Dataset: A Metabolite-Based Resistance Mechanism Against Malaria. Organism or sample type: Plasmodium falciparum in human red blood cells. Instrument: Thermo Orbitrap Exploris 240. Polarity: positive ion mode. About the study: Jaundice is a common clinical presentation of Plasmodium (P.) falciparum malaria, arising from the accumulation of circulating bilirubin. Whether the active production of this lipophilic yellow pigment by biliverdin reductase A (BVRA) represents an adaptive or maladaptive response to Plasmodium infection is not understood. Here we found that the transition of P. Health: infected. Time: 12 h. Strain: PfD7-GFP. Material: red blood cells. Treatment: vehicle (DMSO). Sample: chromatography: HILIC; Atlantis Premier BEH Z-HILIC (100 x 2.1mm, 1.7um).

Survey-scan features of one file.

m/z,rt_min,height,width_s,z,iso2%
382.179,4.68,8.5e4,20,-,-
192.123,4.70,2.3e5,4,-,-
60.044,4.71,5.4e5,12,-,-
133.105,4.71,3.7e5,6,-,-
166.079,4.71,7.4e4,19,-,-
88.075,4.73,1.3e5,5,-,-
68.464,4.74,3.0e5,22,-,-
171.103,4.74,2.4e5,7,-,-
788.277,4.74,1.2e5,23,-,-
166.090,4.77,3.8e5,17,-,-
195.122,4.77,2.9e5,7,-,-
172.110,4.77,7.4e4,14,-,-
149.059,4.79,2.6e5,9,-,-
173.109,4.79,2.4e5,8,-,-
804.239,4.79,6.7e4,16,-,-
268.011,4.80,6.6e4,17,-,-
166.082,4.82,2.7e5,5,-,-
302.116,4.82,1.3e5,19,-,-
779.259,4.82,1.3e5,21,-,-
173.110,4.84,2.7e5,3,-,-
167.083,4.84,1.7e5,9,1,-
85.076,4.84,9.3e4,7,-,-
76.039,4.87,3.4e5,24,-,-
173.109,4.87,3.0e5,8,-,-
787.274,4.87,2.9e5,23,-,-
166.091,4.87,2.8e5,4,1,75
196.094,4.87,2.6e5,15,-,-
803.236,4.87,1.1e5,21,-,-
325.087,4.87,1.1e5,10,-,-
166.094,4.87,6.8e4,8,-,-
133.099,4.88,1.3e5,7,-,-
149.059,4.90,3.5e5,10,-,-
783.260,4.90,2.3e5,22,1,-
167.083,4.90,2.0e5,8,-,-
132.097,4.90,1.5e5,10,-,-
103.054,4.90,1.1e5,16,-,-
210.050,4.90,1.1e5,18,-,-
155.080,4.90,7.1e4,16,-,-
409.066,4.90,6.3e4,18,-,-
210.109,4.90,6.3e4,12,-,-
293.135,4.90,6.2e4,22,-,-
171.103,4.91,3.6e5,14,-,-
118.086,4.91,2.8e5,10,-,-
171.149,4.91,2.7e5,25,-,-
192.123,4.91,2.6e5,42,-,-
131.049,4.91,1.8e5,18,-,-
495.342,4.91,1.3e5,20,1,-
106.086,4.91,1.1e5,11,-,-
780.262,4.91,6.6e4,19,-,-
107.049,4.91,6.3e4,14,-,-
350.185,4.91,6.2e4,11,-,-
123.055,4.93,2.3e5,82,-,-
190.086,4.93,1.6e5,19,-,-
387.084,4.93,1.1e5,14,-,-
132.099,4.94,3.5e5,10,-,-
92.110,4.94,2.6e5,10,-,-
172.101,4.94,6.3e4,16,-,-
132.098,4.96,3.5e5,8,-,-
137.071,4.96,7.8e4,17,-,-
309.137,4.96,7.2e4,28,-,-
132.094,4.96,7.2e4,22,-,-
114.066,4.97,1.9e5,135,-,-
282.181,4.97,1.0e5,16,-,-
167.083,4.99,1.6e5,7,-,-
60.044,5.00,4.8e5,14,-,-
92.110,5.00,3.4e5,4,-,-
353.100,5.00,6.1e4,16,-,-
158.117,5.02,2.7e5,19,1,-
243.170,5.02,7.5e4,23,-,-
240.123,5.04,3.0e5,19,-,-
204.116,5.04,2.7e5,17,-,-
205.120,5.04,1.7e5,14,-,-
206.129,5.04,1.4e5,26,-,-
200.128,5.07,4.6e5,14,-,-
64.016,5.07,1.4e5,42,-,-
205.128,5.07,1.4e5,26,-,-
132.113,5.07,7.3e4,8,-,-
204.128,5.08,3.0e5,18,-,-
184.985,5.08,2.1e5,41,-,-
745.274,5.08,1.9e5,15,1,-
68.464,5.10,2.7e5,28,-,-
138.115,5.10,2.0e5,18,-,-
204.114,5.10,1.4e5,18,-,-
234.027,5.10,9.2e4,14,-,-
275.053,5.10,8.5e4,14,-,-
79.021,5.11,5.5e5,14,-,-
133.099,5.11,2.9e5,19,-,-
204.117,5.11,2.6e5,12,-,-
461.358,5.11,2.0e5,23,1,-
447.202,5.11,8.4e4,12,-,-
212.106,5.11,7.9e4,40,-,-
92.110,5.13,5.0e5,10,-,-
90.055,5.13,1.8e5,123,-,-
173.128,5.13,1.3e5,16,-,-
132.122,5.13,8.5e4,10,-,-
785.225,5.13,7.3e4,12,1,-
769.251,5.14,1.7e5,16,1,14
754.287,5.16,1.5e5,17,1,-
619.163,5.16,1.1e5,41,-,-
319.115,5.16,9.5e4,12,-,-
680.479,5.16,8.2e4,111,-,-
85.028,5.16,7.6e4,20,-,-
360.198,5.16,6.1e4,11,-,-
204.129,5.17,4.4e5,20,-,-
204.117,5.17,2.7e5,20,-,-
204.130,5.17,2.3e5,16,-,-
307.043,5.17,1.2e5,12,-,-
269.088,5.17,7.0e4,16,-,-
204.134,5.17,6.6e4,25,-,-
60.044,5.19,4.3e5,15,-,-
205.120,5.19,1.6e5,11,-,-
209.092,5.19,6.7e4,18,-,-
74.096,5.20,5.5e5,5,-,-
76.039,5.22,3.0e5,8,-,-
201.131,5.22,6.2e4,27,-,-
700.137,5.25,2.2e5,40,1,-
195.122,5.28,3.4e5,30,-,-
202.143,5.30,8.7e4,17,-,-
374.301,5.30,8.1e4,14,-,-
139.122,5.30,7.3e4,11,-,-
173.136,5.30,6.9e4,21,-,-
200.128,5.33,4.9e5,13,-,-
83.060,5.33,2.2e5,49,-,-
194.117,5.34,1.4e5,6,-,-
159.149,5.34,9.4e4,11,-,-
262.085,5.37,7.1e4,17,-,-
90.055,5.39,1.7e5,19,-,-
132.098,5.39,1.3e5,9,-,-
144.095,5.39,8.5e4,27,-,-
79.021,5.41,4.2e5,9,-,-
260.106,5.41,7.3e4,17,-,-
144.047,5.41,6.9e4,8,-,-
139.122,5.42,6.6e4,9,-,-
76.039,5.44,3.0e5,14,-,-
217.154,5.45,7.3e4,19,-,-
195.122,5.47,2.6e5,6,-,-
60.044,5.48,2.8e5,6,-,-
769.251,5.53,7.4e4,19,-,-
260.124,5.53,6.1e4,15,-,-
265.119,5.53,6.1e4,28,-,-
84.081,5.53,6.1e4,7,-,-
60.044,5.54,2.6e5,12,-,-
195.122,5.54,2.4e5,4,-,-
319.115,5.56,7.1e4,19,-,-
144.108,5.58,1.1e5,12,-,-
176.128,5.59,3.1e5,6,-,-
79.021,5.59,3.1e5,4,-,-
138.115,5.59,2.2e5,17,-,-
69.070,5.59,1.8e5,17,-,-
133.099,5.59,1.8e5,14,-,-
122.071,5.61,3.0e5,26,1,-
245.185,5.61,1.2e5,10,1,-
144.048,5.61,1.1e5,9,-,-
116.082,5.61,7.4e4,12,-,-
144.098,5.62,3.7e5,13,-,-
309.118,5.62,1.4e5,27,-,-
175.086,5.62,1.4e5,15,-,-
754.287,5.62,1.3e5,20,-,-
244.092,5.62,1.2e5,14,-,-
266.118,5.62,7.1e4,24,-,-
80.049,5.62,6.8e4,55,-,-
259.047,5.62,6.1e4,17,-,-
408.206,5.64,4.5e5,11,1,-
79.021,5.64,3.3e5,6,-,-
144.106,5.64,2.0e5,15,-,-
144.109,5.64,1.6e5,6,-,-
132.108,5.64,1.4e5,7,-,-
266.108,5.64,1.0e5,25,-,-
192.039,5.64,7.6e4,7,-,-
144.092,5.64,6.3e4,13,-,-
92.110,5.65,5.5e5,6,-,-
281.029,5.65,7.6e4,16,-,-
447.255,5.67,1.8e5,12,-,-
203.158,5.67,1.1e5,21,-,-
265.121,5.67,8.9e4,24,-,-
274.122,5.67,6.7e4,21,-,-
188.139,5.68,4.7e5,19,-,-
279.133,5.68,1.6e5,14,-,-
759.269,5.70,2.3e5,17,1,-
265.103,5.70,7.3e4,16,-,-
166.084,5.71,2.2e5,12,-,-
194.117,5.71,1.9e5,17,-,-
145.099,5.71,1.9e5,4,1,-
267.127,5.71,6.9e4,9,-,-
144.105,5.73,4.2e5,20,-,-
195.122,5.75,3.1e5,13,-,-
79.021,5.75,2.8e5,8,-,-
190.143,5.75,1.4e5,12,-,-
90.055,5.76,1.7e5,10,-,-
329.206,5.76,6.4e4,9,-,-
178.086,5.78,7.4e4,14,-,-
276.101,5.81,4.3e5,21,1,-
189.074,5.81,3.6e5,7,1,-
360.198,5.81,1.8e5,20,-,-
186.112,5.82,4.2e5,7,-,-
79.021,5.82,2.8e5,23,-,-
265.035,5.84,7.3e4,14,-,-
140.068,5.85,1.3e5,5,-,-
355.120,5.87,3.7e5,27,-,-
261.180,5.87,1.5e5,11,1,-
159.091,5.87,8.0e4,12,-,-
382.190,5.87,7.0e4,12,-,-
156.042,5.88,4.3e5,5,1,13
118.083,5.88,3.4e5,3,-,-
162.123,5.88,2.6e5,10,-,-
520.250,5.88,2.5e5,12,1,-
356.115,5.88,1.7e5,29,1,-
471.195,5.90,1.1e5,13,1,-
281.008,5.90,6.2e4,11,-,-
164.128,5.91,1.9e5,14,1,-
733.254,5.91,1.7e5,19,1,14
72.081,5.91,1.1e5,31,-,-
455.222,5.91,1.0e5,15,-,-
636.334,5.91,1.0e5,13,1,-
433.240,5.91,9.6e4,15,-,-
303.191,5.93,4.4e5,10,1,-
195.122,5.93,2.8e5,9,-,-
203.223,5.93,7.2e4,18,-,-
118.068,5.93,6.3e4,8,-,-
361.219,5.95,2.8e5,18,1,-
166.086,5.96,1.9e5,45,-,-
194.117,5.98,3.1e5,21,-,-
140.068,5.98,1.7e5,17,-,-
508.002,5.98,6.7e4,48,-,-
188.128,5.99,4.6e5,5,-,-
162.123,5.99,4.0e5,5,-,-
88.075,5.99,1.8e5,86,-,-
146.092,6.02,2.1e5,15,-,-
184.985,6.02,2.0e5,52,-,-
346.233,6.02,1.7e5,13,1,-
184.133,6.04,4.3e5,9,1,-
119.083,6.04,3.0e5,12,1,-
299.134,6.04,2.8e5,18,1,-
358.233,6.04,1.2e5,14,1,-
273.121,6.05,8.4e4,14,-,-
257.147,6.07,1.4e5,16,-,-
118.089,6.08,5.2e5,9,-,-
184.090,6.12,8.2e4,11,-,-
171.149,6.13,2.4e5,88,-,-
113.107,6.13,1.8e5,34,-,-
215.139,6.13,1.3e5,10,-,-
130.159,6.15,2.3e5,32,-,-
177.134,6.18,1.2e5,8,-,-
189.131,6.19,5.0e5,10,1,-
383.138,6.19,2.8e5,9,1,-
162.076,6.21,8.8e4,13,-,-
614.271,6.22,6.9e4,11,1,-
79.021,6.24,2.3e5,16,-,-
133.032,6.24,2.0e5,11,-,-
494.811,6.25,8.6e4,28,-,-
138.055,6.27,4.4e5,7,-,-
130.159,6.27,2.4e5,7,-,-
184.985,6.27,2.0e5,7,-,-
104.053,6.27,9.7e4,13,-,-
138.048,6.27,8.8e4,14,-,-
158.068,6.27,8.2e4,10,-,-
155.069,6.27,7.2e4,12,-,-
241.146,6.27,7.2e4,20,-,-
146.165,6.29,4.0e5,15,-,-
194.117,6.29,2.8e5,13,-,-
88.075,6.29,2.0e5,17,-,-
203.223,6.30,1.1e5,17,1,-
374.301,6.30,8.6e4,39,-,-
145.133,6.30,8.1e4,16,-,-
150.112,6.32,3.6e5,9,1,-
174.112,6.35,6.2e4,11,-,-
86.096,6.38,1.5e5,124,1,-
146.111,6.38,9.3e4,6,-,-
147.114,6.41,1.0e5,10,-,-
184.985,6.42,2.3e5,7,-,-
251.069,6.44,2.7e5,12,1,5
476.249,6.44,2.0e5,8,1,-
90.055,6.46,1.7e5,11,-,-
146.120,6.46,1.6e5,7,1,-
223.031,6.49,9.0e4,11,-,-
393.338,6.49,7.6e4,24,1,-
79.021,6.50,2.1e5,18,-,-
195.122,6.53,2.7e5,43,-,-
186.112,6.58,2.1e5,10,1,-
194.117,6.61,3.6e5,28,-,-
240.180,6.63,8.3e4,30,-,-
130.159,6.64,2.8e5,33,1,-
113.107,6.64,2.8e5,18,-,-
375.321,6.66,7.2e4,37,1,-
245.186,6.70,4.3e5,18,1,-
184.985,6.72,2.6e5,31,-,-
242.151,6.72,7.7e4,45,-,-
651.144,6.72,7.3e4,6,1,39
168.069,6.73,1.7e5,23,-,-
278.116,6.73,1.7e5,10,1,-
241.161,6.73,8.5e4,24,-,-
212.106,6.73,7.5e4,15,-,-
174.013,6.75,1.1e5,6,-,-
189.987,6.75,1.1e5,7,-,-
161.100,6.76,1.3e5,4,-,-
346.197,6.76,7.6e4,6,-,-
76.094,6.78,2.3e5,5,-,-
130.082,6.78,7.4e4,8,-,-
84.081,6.79,3.4e5,5,-,-
194.117,6.81,1.8e5,7,-,-
148.097,6.83,8.6e4,14,-,-
684.163,6.83,6.2e4,31,-,-
202.053,6.84,8.6e4,13,-,-
130.088,6.86,4.1e5,4,-,-
733.254,6.86,2.1e5,13,1,12
276.155,6.86,1.1e5,18,-,-
130.090,6.86,1.1e5,8,-,-
185.983,6.87,2.8e5,67,1,-
79.021,6.87,2.1e5,42,-,-
130.083,6.89,1.7e5,10,-,-
130.083,6.89,1.3e5,7,-,-
130.081,6.89,1.1e5,4,-,-
220.011,6.89,7.5e4,10,-,-
101.059,6.89,7.5e4,6,-,-
122.099,6.89,7.2e4,12,-,-
433.161,6.89,6.6e4,8,-,-
76.094,6.90,4.1e5,10,-,-
745.254,6.90,2.5e5,13,1,11
152.068,6.90,1.6e5,6,-,-
281.147,6.90,7.6e4,6,-,-
303.084,6.90,6.7e4,9,-,-
100.075,6.90,6.5e4,11,-,-
328.139,6.90,6.3e4,15,-,-
410.226,6.92,3.7e5,7,1,-
218.150,6.92,1.6e5,15,1,-
131.083,6.92,9.2e4,11,-,-
339.105,6.92,8.7e4,7,-,-
467.143,6.92,7.6e4,7,-,-
546.234,6.92,6.3e4,6,-,-
174.050,6.93,3.7e5,8,1,-
118.089,6.93,1.4e5,7,-,-
190.024,6.93,1.2e5,9,-,-
230.113,6.93,8.6e4,10,-,-
166.086,6.95,1.2e5,26,-,-
88.075,6.96,3.2e5,32,-,-
162.112,6.96,2.6e5,8,1,-
70.065,6.96,1.8e5,4,-,-
90.055,6.96,1.7e5,19,-,-
204.134,6.98,1.5e5,14,-,-
244.111,7.00,1.7e5,14,1,-
221.092,7.00,1.4e5,13,-,-
100.112,7.00,1.1e5,66,-,-
185.128,7.00,8.1e4,7,-,-
162.112,7.01,3.2e5,6,1,-
225.121,7.01,1.1e5,7,-,-
194.138,7.03,3.3e5,13,1,-
88.075,7.03,2.7e5,20,-,-
116.067,7.03,1.1e5,5,-,-
175.144,7.07,3.1e5,9,1,-
237.087,7.10,1.4e5,12,-,-
146.081,7.10,9.1e4,10,-,-
176.008,7.12,1.1e5,11,-,-
294.154,7.12,8.9e4,23,1,-
731.239,7.13,3.7e5,9,1,10
160.034,7.13,2.3e5,8,-,-
64.016,7.13,2.1e5,45,-,-
158.092,7.13,1.6e5,8,-,-
200.128,7.13,1.5e5,14,-,-
403.114,7.13,7.2e4,7,-,-
213.123,7.13,6.8e4,11,-,-
74.078,7.15,3.6e5,7,-,-
170.970,7.15,2.4e5,9,-,-
120.084,7.15,2.4e5,9,1,11
186.943,7.15,1.2e5,9,-,-
283.132,7.15,9.0e4,9,-,-
138.052,7.15,7.8e4,7,-,-
278.116,7.15,7.8e4,11,-,-
117.067,7.16,1.7e5,11,-,-
72.081,7.18,2.8e5,13,-,-
90.055,7.18,1.5e5,20,-,-
203.223,7.21,3.3e5,21,-,-
189.123,7.23,6.4e4,7,-,-
166.086,7.24,1.0e5,11,-,-
113.107,7.26,2.9e5,6,-,-
115.123,7.26,2.4e5,4,-,-
240.180,7.26,8.5e4,18,-,-
374.301,7.26,7.7e4,18,1,-
375.321,7.26,6.1e4,18,1,-
182.165,7.27,9.1e4,32,-,-
170.117,7.27,7.8e4,19,-,-
146.117,7.29,4.6e5,7,1,-
194.117,7.29,3.5e5,22,-,-
130.159,7.29,2.8e5,33,-,-
115.123,7.30,2.4e5,11,-,-
195.122,7.30,2.4e5,44,-,-
130.086,7.30,2.3e5,17,-,-
139.123,7.32,2.1e5,83,-,-
162.108,7.32,9.8e4,7,-,-
193.008,7.32,6.3e4,12,-,-
113.107,7.34,3.2e5,4,1,-
184.985,7.34,2.7e5,32,-,-
115.123,7.34,2.5e5,5,-,-
217.104,7.34,7.1e4,19,-,-
194.117,7.35,3.7e5,4,-,-
123.055,7.35,1.7e5,113,-,-
184.094,7.35,1.3e5,8,-,-
86.908,7.38,5.4e5,5,-,-
284.206,7.38,8.0e4,32,-,-
219.097,7.40,2.6e5,5,1,-
114.091,7.40,8.7e4,38,-,-
